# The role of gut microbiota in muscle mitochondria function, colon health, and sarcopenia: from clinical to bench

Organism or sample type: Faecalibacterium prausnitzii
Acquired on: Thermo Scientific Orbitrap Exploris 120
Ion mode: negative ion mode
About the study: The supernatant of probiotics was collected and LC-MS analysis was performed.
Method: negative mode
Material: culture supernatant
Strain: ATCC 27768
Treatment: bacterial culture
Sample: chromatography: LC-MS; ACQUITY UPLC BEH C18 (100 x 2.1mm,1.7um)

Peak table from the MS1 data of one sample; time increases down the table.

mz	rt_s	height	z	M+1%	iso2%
325.2	193	1.2e5	-	-	-
145.1	194	1.6e6	-	-	-
428.2	194	8.8e5	-	-	-
260.1	195	2.7e6	-	-	-
165.0	195	2.3e6	-	-	-
275.1	195	1.8e6	-	-	-
299.0	195	1.1e6	-	-	-
330.1	195	7.7e5	-	-	-
247.0	195	5.3e5	-	-	-
476.2	195	5.0e5	-	-	-
417.0	195	4.0e5	-	-	-
484.3	195	3.6e5	-	-	-
351.1	195	2.6e5	-	-	-
234.1	195	1.8e5	-	-	-
548.3	195	1.3e5	-	-	-
540.3	195	6.6e5	-	-	-
209.1	195	6.4e5	-	-	-
385.2	195	4.3e5	-	-	-
497.2	195	3.5e5	-	-	-
449.7	195	2.9e5	-	-	-
153.1	195	2.8e5	-	-	-
659.4	195	2.7e5	-	-	-
382.0	195	2.1e5	-	-	-
520.2	195	2.1e5	-	-	-
340.1	195	2.0e5	-	-	-
336.6	195	1.7e5	-	-	-
973.5	195	1.4e5	-	-	-
658.9	196	3.0e5	-	-	-
403.1	196	2.1e5	-	-	-
84.0	197	9.1e5	-	-	-
250.1	197	4.9e5	-	-	-
84.2	197	3.4e5	-	-	-
285.1	197	1.9e5	-	-	-
687.3	197	1.2e5	-	-	-
457.3	197	2.2e6	1	25	22
795.5	197	1.8e6	1	43	-
377.2	197	1.6e6	-	-	-
171.1	197	1.3e6	-	-	-
483.2	197	1.3e6	-	-	-
473.2	197	1.3e6	-	-	-
406.2	197	1.2e6	1	18	-
359.2	197	1.1e6	-	-	-
399.2	197	9.6e5	1	27	-
618.3	197	9.2e5	1	30	-
303.2	197	8.8e5	-	-	-
526.3	197	8.7e5	-	-	-
324.2	197	8.5e5	-	-	-
323.1	197	8.2e5	-	-	-
270.1	197	7.5e5	-	-	-
255.2	197	7.3e5	-	-	-
365.2	197	6.2e5	-	-	-
310.1	197	6.2e5	-	-	-
632.3	197	6.0e5	-	-	-
279.1	197	6.0e5	-	-	-
282.1	197	5.9e5	-	-	-
605.2	197	5.4e5	-	-	-
408.2	197	5.2e5	-	-	-
87.0	197	5.2e5	-	-	-
337.1	197	4.9e5	-	-	-
353.1	197	4.7e5	-	-	-
333.1	197	4.6e5	-	-	-
167.0	197	4.5e5	-	-	-
386.2	197	4.4e5	-	-	-
810.4	197	4.2e5	-	-	-
571.3	197	3.9e5	-	-	-
425.2	197	3.5e5	-	-	-
438.1	197	3.4e5	-	-	-
321.1	197	3.2e5	-	-	-
572.3	197	3.2e5	-	-	-
621.3	197	3.1e5	-	-	-
322.1	197	3.1e5	-	-	-
541.3	197	3.0e5	-	-	-
684.4	197	3.0e5	1	34	-
413.2	197	3.0e5	-	-	-
436.2	197	3.0e5	-	-	-
547.3	197	2.9e5	-	-	-
501.2	197	2.9e5	-	-	-
144.0	197	2.8e5	-	-	-
743.4	197	2.8e5	-	-	-
231.0	197	2.7e5	-	-	-
403.2	197	2.6e5	-	-	-
234.6	197	2.5e5	-	-	-
820.4	197	2.3e5	-	-	-
232.1	197	2.2e5	-	-	-
444.2	197	2.1e5	-	-	-
126.1	197	1.9e5	-	-	-
133.0	197	1.8e5	-	-	-
528.3	197	1.8e5	-	-	-
419.2	197	1.6e5	-	-	-
300.1	197	1.6e5	-	-	-
647.3	197	1.4e5	-	-	-
187.1	197	1.4e5	-	-	-
100.0	197	1.3e5	-	-	-
237.1	197	1.2e5	-	-	-
404.2	198	9.0e5	-	-	-
225.1	198	7.8e5	-	-	-
357.2	198	7.6e5	-	-	-
319.1	198	3.6e5	-	-	-
422.2	198	2.4e5	-	-	-
320.1	198	2.4e5	-	-	-
213.1	199	2.4e6	-	-	-
396.7	199	2.1e6	-	-	-
239.1	199	1.8e6	1	10	-
516.2	199	1.2e6	1	29	-
292.2	199	1.1e6	-	-	-
241.1	199	6.4e5	-	-	-
296.0	199	6.2e5	-	-	-
597.3	199	6.2e5	-	-	-
773.4	199	3.7e5	-	-	-
336.1	199	3.0e5	-	-	-
192.0	199	3.0e5	-	-	-
196.1	199	2.9e5	-	-	-
195.1	199	2.7e5	-	-	-
496.2	199	2.6e5	-	-	-
617.3	199	2.2e5	-	-	-
813.4	199	1.7e5	-	-	-
475.2	199	1.6e5	-	-	-
433.0	199	1.6e5	-	-	-
561.3	199	1.3e5	-	-	-
353.7	199	1.3e5	-	-	-
881.5	199	1.2e5	-	-	-
274.1	199	1.2e6	-	-	-
328.2	199	1.2e6	-	-	-
513.2	199	1.1e6	1	25	-
522.2	199	5.9e5	-	-	-
226.1	199	5.5e5	-	-	-
156.1	199	4.7e5	-	-	-
283.3	199	4.1e5	1	20	-
346.1	199	3.9e5	-	-	-
367.1	199	3.1e5	-	-	-
486.2	199	3.1e5	1	41	-
238.1	199	2.4e5	-	-	-
664.3	199	1.5e5	-	-	-
534.3	199	1.2e5	-	-	-
401.2	200	1.8e6	1	21	-
385.2	200	1.1e6	-	-	-
291.1	200	1.1e6	-	-	-
642.3	200	1.1e6	-	-	-
262.0	200	8.9e5	-	-	-
191.0	200	8.5e5	-	-	-
390.1	200	7.3e5	-	-	-
248.0	200	5.0e5	-	-	-
827.4	200	4.3e5	-	-	-
221.1	200	4.2e5	-	-	-
182.1	200	3.8e5	-	-	-
857.4	200	3.6e5	-	-	-
462.2	200	3.3e5	-	-	-
449.2	200	2.9e5	-	-	-
269.1	200	2.5e5	-	-	-
313.1	200	2.5e5	-	-	-
220.1	200	2.4e5	-	-	-
1034.6	200	2.2e5	-	-	-
624.3	200	2.0e5	-	-	-
393.1	200	1.8e5	-	-	-
585.3	200	1.6e5	-	-	-
197.1	200	1.5e5	-	-	-
650.3	200	1.4e5	-	-	-
652.3	200	1.4e5	-	-	-
447.2	200	1.3e5	-	-	-
539.2	200	1.2e5	-	-	-
478.2	200	1.2e5	-	-	-
552.8	200	1.2e5	-	-	-
122.0	200	1.1e5	-	-	-
273.1	201	2.0e6	-	-	-
278.0	201	1.1e6	-	-	-
289.1	201	1.0e6	-	-	-
455.2	201	7.3e5	-	-	-
281.1	201	5.7e5	-	-	-
411.2	201	1.8e5	-	-	-
472.2	201	6.0e5	-	-	-
761.9	201	2.4e5	-	-	-
203.1	201	1.5e5	-	-	-
201.1	202	2.4e6	-	-	-
230.1	202	2.3e6	-	-	-
276.1	202	1.5e6	-	-	-
215.1	202	1.4e6	-	-	-
545.2	202	1.4e6	1	26	-
316.1	202	1.2e6	1	27	-
403.1	202	8.8e5	-	-	-
431.2	202	7.0e5	-	-	-
255.2	202	6.7e5	-	-	-
442.2	202	6.5e5	-	-	-
104.0	202	6.1e5	-	-	-
380.2	202	5.6e5	-	-	-
709.9	202	5.5e5	-	-	-
709.4	202	5.5e5	-	-	-
641.8	202	5.2e5	-	-	-
765.4	202	5.1e5	-	-	-
441.2	202	4.5e5	-	-	-
312.1	202	4.3e5	-	-	-
80.9	202	3.8e5	-	-	-
515.2	202	3.1e5	-	-	-
362.1	202	3.1e5	-	-	-
174.1	202	2.9e5	-	-	-
759.4	202	2.9e5	-	-	-
762.4	202	2.5e5	-	-	-
682.4	202	2.5e5	-	-	-
754.4	202	2.2e5	-	-	-
1034.1	202	2.1e5	-	-	-
380.7	202	1.7e5	-	-	-
